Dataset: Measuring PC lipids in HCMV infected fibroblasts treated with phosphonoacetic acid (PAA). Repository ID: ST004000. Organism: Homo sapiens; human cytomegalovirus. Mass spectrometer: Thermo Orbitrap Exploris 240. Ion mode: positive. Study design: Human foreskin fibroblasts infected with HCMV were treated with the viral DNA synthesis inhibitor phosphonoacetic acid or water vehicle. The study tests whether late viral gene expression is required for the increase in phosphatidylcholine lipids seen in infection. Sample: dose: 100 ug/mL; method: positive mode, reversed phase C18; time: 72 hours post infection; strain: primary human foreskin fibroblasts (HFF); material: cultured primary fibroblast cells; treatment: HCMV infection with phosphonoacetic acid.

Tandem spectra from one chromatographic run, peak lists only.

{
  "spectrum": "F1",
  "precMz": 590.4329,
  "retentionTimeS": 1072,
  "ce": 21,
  "x": [67.8872, 102.1277, 128.1389, 177.0114, 236.1082, 292.1857, 315.2837, 415.3847, 512.8006, 590.4309],
  "intensity": [12, 100, 12, 12, 12, 12, 11, 11, 13, 20]
}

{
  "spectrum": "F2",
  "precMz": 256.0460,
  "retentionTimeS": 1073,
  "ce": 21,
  "x": [125.1073, 194.0093, 256.0461],
  "intensity": [10, 66, 100]
}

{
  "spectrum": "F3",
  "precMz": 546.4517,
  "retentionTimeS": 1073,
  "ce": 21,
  "x": [71.0268, 156.1382, 192.2030, 203.0981, 330.9369, 412.9856],
  "intensity": [29, 100, 23, 25, 32, 26]
}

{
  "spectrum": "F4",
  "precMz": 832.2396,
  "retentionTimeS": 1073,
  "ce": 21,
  "x": [149.0451, 170.1544, 170.1909, 221.0853, 239.0940, 281.0521, 299.0619, 355.0705, 359.0292, 377.6540, 415.0366, 761.9637, 832.2378],
  "intensity": [9, 11, 20, 8, 11, 10, 15, 57, 8, 7, 15, 7, 100]
}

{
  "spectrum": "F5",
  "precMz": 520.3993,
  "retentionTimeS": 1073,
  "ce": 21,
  "x": [56.0330, 56.0349, 64.9775, 126.9202, 173.1975, 186.2086, 230.2411, 372.1328, 417.0825, 439.2041, 439.8121],
  "intensity": [88, 77, 100, 78, 81, 89, 93, 80, 77, 84, 90]
}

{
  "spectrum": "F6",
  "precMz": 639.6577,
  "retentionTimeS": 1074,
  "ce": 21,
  "x": [78.8822, 102.1276, 103.1312, 112.1182, 172.1525, 172.1635, 218.9816, 538.5385, 538.5856, 624.9991, 639.6590],
  "intensity": [11, 100, 12, 11, 9, 9, 11, 18, 13, 13, 32]
}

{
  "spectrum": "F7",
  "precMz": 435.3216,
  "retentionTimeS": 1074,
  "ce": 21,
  "x": [65.0310, 109.9679, 117.0256, 154.8609, 163.0901, 253.0915, 271.8855, 435.3261],
  "intensity": [34, 38, 39, 34, 33, 34, 36, 100]
}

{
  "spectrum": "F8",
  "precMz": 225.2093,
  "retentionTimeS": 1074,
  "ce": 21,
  "x": [88.1122, 100.1120, 102.1277, 207.1843],
  "intensity": [14, 84, 100, 8]
}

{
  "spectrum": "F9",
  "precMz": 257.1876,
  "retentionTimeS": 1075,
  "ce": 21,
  "x": [100.9408, 149.8841, 194.2205, 195.0129, 196.0055, 220.0646, 257.1876],
  "intensity": [1, 1, 1, 2, 1, 1, 100]
}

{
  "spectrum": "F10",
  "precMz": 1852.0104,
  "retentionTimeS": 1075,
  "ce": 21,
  "x": [163.2917, 277.5839, 345.7677, 678.5177, 717.8616, 1098.7771, 1518.3394, 1784.6836],
  "intensity": [69, 75, 74, 73, 73, 85, 78, 100]
}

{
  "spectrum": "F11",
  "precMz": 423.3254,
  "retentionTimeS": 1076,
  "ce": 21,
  "x": [55.9490, 158.0254, 362.9869, 423.3257],
  "intensity": [5, 5, 7, 100]
}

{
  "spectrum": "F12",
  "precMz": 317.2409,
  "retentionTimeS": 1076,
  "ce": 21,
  "x": [58.0347, 102.1277, 195.9657],
  "intensity": [10, 100, 9]
}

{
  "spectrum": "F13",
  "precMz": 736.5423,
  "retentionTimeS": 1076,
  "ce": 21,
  "x": [102.1186, 161.1308, 321.9552, 495.2653, 508.8380, 551.3278, 607.3900, 634.4667, 663.4507, 666.0085, 707.2321, 736.5417],
  "intensity": [2, 3, 3, 4, 3, 9, 13, 3, 12, 3, 3, 100]
}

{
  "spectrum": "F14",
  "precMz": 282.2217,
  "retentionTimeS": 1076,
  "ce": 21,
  "x": [190.2189, 282.2217],
  "intensity": [3, 100]
}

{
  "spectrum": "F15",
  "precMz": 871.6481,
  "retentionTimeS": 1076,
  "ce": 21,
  "x": [105.1179, 120.1309, 209.2012, 236.2487, 277.7832, 430.9128, 629.0071, 632.6198, 855.8948, 871.6461],
  "intensity": [10, 12, 100, 15, 12, 12, 12, 12, 13, 13]
}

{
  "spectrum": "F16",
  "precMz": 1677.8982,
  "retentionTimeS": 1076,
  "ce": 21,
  "x": [181.5507, 197.1738, 275.1688, 517.3702, 817.0281, 1358.5906],
  "intensity": [59, 64, 64, 78, 100, 69]
}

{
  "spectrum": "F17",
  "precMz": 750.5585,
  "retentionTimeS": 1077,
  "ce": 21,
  "x": [88.1120, 750.5583],
  "intensity": [100, 60]
}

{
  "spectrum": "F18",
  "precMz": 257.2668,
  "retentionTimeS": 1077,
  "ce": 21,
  "x": [107.9213, 134.1218, 151.0124, 195.0125, 196.0054, 257.2669],
  "intensity": [1, 1, 1, 3, 1, 100]
}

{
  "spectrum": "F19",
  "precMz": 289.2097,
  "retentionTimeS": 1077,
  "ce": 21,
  "x": [50.0445, 79.0591, 88.1121, 106.9479, 111.9208, 159.0834, 201.1227],
  "intensity": [14, 12, 100, 9, 11, 12, 12]
}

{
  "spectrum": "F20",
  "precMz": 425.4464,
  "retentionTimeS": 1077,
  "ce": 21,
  "x": [67.0783, 128.0769, 131.1415, 341.7525, 369.7419],
  "intensity": [83, 88, 82, 91, 100]
}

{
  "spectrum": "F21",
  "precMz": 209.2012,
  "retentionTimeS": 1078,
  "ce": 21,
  "x": [149.0233, 167.0339, 209.2011],
  "intensity": [4, 1, 100]
}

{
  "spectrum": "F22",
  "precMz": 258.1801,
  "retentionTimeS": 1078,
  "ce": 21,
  "x": [74.9755, 196.0049, 258.1790],
  "intensity": [3, 6, 100]
}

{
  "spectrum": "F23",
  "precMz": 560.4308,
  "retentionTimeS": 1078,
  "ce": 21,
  "x": [94.1065, 120.1334, 145.9679, 170.1535, 200.7707, 337.2650, 418.8422, 441.9459],
  "intensity": [53, 57, 60, 100, 49, 58, 54, 55]
}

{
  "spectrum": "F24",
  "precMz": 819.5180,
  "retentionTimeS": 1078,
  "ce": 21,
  "x": [95.9941, 168.9068, 221.0971, 314.7834, 386.9892, 465.1433, 532.1865, 569.0751, 698.2828],
  "intensity": [77, 81, 75, 76, 84, 85, 89, 100, 85]
}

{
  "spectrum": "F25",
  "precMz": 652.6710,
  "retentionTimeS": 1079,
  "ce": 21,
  "x": [88.1120, 246.0159, 249.0013, 652.6709],
  "intensity": [100, 8, 8, 21]
}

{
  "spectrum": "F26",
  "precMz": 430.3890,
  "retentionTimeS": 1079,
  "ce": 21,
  "x": [50.9811, 58.9046, 60.0809, 64.0290, 64.9775, 98.9840, 111.9293, 158.9641, 206.8741, 265.1696, 382.6678, 430.3878],
  "intensity": [7, 8, 22, 8, 13, 11, 8, 100, 8, 7, 7, 13]
}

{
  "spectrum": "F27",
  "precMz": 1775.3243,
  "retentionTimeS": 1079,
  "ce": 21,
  "x": [160.8075, 202.0899, 231.6225, 368.2451, 374.0887, 531.1426, 636.0640, 860.7496, 1278.9021, 1408.3790],
  "intensity": [64, 100, 69, 76, 62, 60, 62, 73, 70, 69]
}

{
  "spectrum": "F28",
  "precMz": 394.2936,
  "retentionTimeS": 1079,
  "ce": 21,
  "x": [150.8952, 169.8798, 209.1172, 213.7635],
  "intensity": [44, 50, 100, 48]
}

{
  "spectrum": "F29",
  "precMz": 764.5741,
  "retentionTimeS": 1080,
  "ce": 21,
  "x": [102.1277, 764.5742],
  "intensity": [100, 38]
}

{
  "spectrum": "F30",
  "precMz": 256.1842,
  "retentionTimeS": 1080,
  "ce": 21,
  "x": [88.0756, 125.1074, 194.0092, 256.1841],
  "intensity": [1, 1, 3, 100]
}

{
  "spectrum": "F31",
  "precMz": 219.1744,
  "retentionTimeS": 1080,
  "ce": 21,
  "x": [76.0255, 219.1743],
  "intensity": [2, 100]
}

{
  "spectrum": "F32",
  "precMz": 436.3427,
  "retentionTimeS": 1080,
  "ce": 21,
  "x": [50.8669, 51.7999, 57.8280, 66.4204, 73.7188, 75.1725, 78.2329, 78.3814, 79.7123, 92.5386, 95.7669, 98.3620, 99.4015, 101.4217, 142.0807, 202.7054, 358.4954],
  "intensity": [77, 90, 79, 85, 91, 92, 93, 100, 77, 81, 85, 77, 85, 93, 81, 82, 82]
}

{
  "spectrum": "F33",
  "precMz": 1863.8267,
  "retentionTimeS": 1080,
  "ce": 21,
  "x": [156.5938, 207.1241, 237.4671, 369.5784, 416.3305, 849.1915, 906.9625, 956.9715, 1168.4227, 1606.8269],
  "intensity": [72, 66, 71, 78, 75, 69, 79, 77, 85, 100]
}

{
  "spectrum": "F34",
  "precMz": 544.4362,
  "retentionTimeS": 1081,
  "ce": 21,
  "x": [117.0077, 227.0831, 394.9037],
  "intensity": [55, 100, 48]
}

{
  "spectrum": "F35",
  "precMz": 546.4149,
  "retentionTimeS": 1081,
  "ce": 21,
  "x": [146.9730, 156.1382, 212.1719, 231.1271, 459.7768],
  "intensity": [37, 100, 43, 39, 40]
}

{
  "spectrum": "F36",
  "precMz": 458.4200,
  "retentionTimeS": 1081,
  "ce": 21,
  "x": [70.9256, 106.0728, 233.1534],
  "intensity": [100, 90, 93]
}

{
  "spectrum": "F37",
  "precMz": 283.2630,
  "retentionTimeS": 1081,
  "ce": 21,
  "x": [55.0835, 55.9318, 63.9893, 133.0861, 214.9460, 220.1945, 254.9277, 283.2628],
  "intensity": [6, 5, 5, 9, 5, 5, 5, 100]
}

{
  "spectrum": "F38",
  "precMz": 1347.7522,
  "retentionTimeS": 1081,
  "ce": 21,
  "x": [163.0362, 294.4378, 353.8177, 397.8172],
  "intensity": [98, 100, 97, 96]
}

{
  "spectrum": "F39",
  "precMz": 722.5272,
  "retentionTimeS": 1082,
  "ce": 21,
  "x": [81.9880, 84.9601, 114.8413, 495.2640, 551.3287, 594.5920, 607.3900, 663.4537, 722.5264],
  "intensity": [2, 3, 2, 10, 17, 3, 30, 32, 100]
}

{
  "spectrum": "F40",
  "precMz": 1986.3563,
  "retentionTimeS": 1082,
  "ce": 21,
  "x": [175.9460, 185.6633, 276.7336, 392.3919, 463.7320, 719.5491, 748.7430, 1727.3929, 1814.1270],
  "intensity": [79, 82, 86, 80, 86, 89, 100, 92, 98]
}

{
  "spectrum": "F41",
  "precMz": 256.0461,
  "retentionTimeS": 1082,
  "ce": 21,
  "x": [125.1073, 194.0092, 256.0460],
  "intensity": [10, 67, 100]
}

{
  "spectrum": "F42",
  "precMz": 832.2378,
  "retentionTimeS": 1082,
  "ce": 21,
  "x": [147.0576, 149.0454, 189.1385, 194.8307, 202.0898, 215.9923, 221.0847, 232.2547, 246.8696, 281.0511, 285.0103, 299.0619, 321.8857, 355.0693, 406.4203, 415.0356, 488.6824, 495.3373, 503.9188, 520.7303, 629.3780, 818.1262, 832.2394],
  "intensity": [7, 8, 7, 6, 11, 7, 9, 7, 6, 14, 8, 18, 7, 60, 7, 11, 6, 7, 7, 7, 8, 7, 100]
}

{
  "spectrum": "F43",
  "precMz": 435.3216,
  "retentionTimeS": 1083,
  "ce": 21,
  "x": [224.1721, 245.2054, 308.7088, 435.3259],
  "intensity": [33, 36, 41, 100]
}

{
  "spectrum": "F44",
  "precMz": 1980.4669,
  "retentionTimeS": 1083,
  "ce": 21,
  "x": [160.3824, 176.2997, 203.8756, 232.9767, 325.4827, 660.0367, 766.2641, 1071.7399, 1308.8751, 1787.6570],
  "intensity": [79, 68, 84, 77, 83, 85, 78, 88, 93, 100]
}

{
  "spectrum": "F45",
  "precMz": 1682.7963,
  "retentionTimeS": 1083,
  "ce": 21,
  "x": [350.6078, 656.8889, 788.5148],
  "intensity": [90, 97, 100]
}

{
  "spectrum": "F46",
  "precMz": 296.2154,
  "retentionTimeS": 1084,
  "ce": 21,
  "x": [125.1073, 207.1855, 296.2154],
  "intensity": [21, 43, 100]
}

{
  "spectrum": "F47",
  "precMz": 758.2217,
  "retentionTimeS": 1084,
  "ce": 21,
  "x": [91.9980, 121.9945, 149.0453, 221.0847, 231.7824, 239.0953, 281.0507, 299.0619, 341.0179, 355.0701, 359.0289, 415.0365, 429.0891, 459.2937, 503.1077, 512.7958, 541.9163, 758.2216],
  "intensity": [3, 3, 8, 5, 3, 7, 16, 31, 8, 13, 13, 16, 11, 4, 11, 3, 3, 100]
}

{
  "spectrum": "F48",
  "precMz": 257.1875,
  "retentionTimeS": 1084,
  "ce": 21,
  "x": [154.1752, 194.0093, 195.0128, 196.0056, 252.0353, 257.1875],
  "intensity": [1, 1, 4, 1, 1, 100]
}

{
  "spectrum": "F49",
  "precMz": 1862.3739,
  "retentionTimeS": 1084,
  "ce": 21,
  "x": [172.4620, 204.7348, 263.3900, 319.4510, 326.4388, 357.6973, 625.0153, 900.8647, 1264.9830, 1471.4821],
  "intensity": [63, 68, 65, 73, 66, 65, 77, 65, 79, 100]
}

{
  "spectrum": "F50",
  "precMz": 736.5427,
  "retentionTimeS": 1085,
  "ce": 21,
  "x": [111.1458, 139.0957, 211.0294, 221.2546, 251.8416, 275.7352, 403.8589, 431.4277, 551.3271, 607.3916, 663.4518, 736.5423],
  "intensity": [3, 2, 2, 3, 3, 3, 3, 3, 5, 14, 14, 100]
}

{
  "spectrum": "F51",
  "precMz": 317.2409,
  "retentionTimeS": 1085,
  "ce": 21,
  "x": [69.0764, 97.8928, 102.1277, 112.8708, 184.1541, 207.2641],
  "intensity": [9, 7, 100, 8, 8, 7]
}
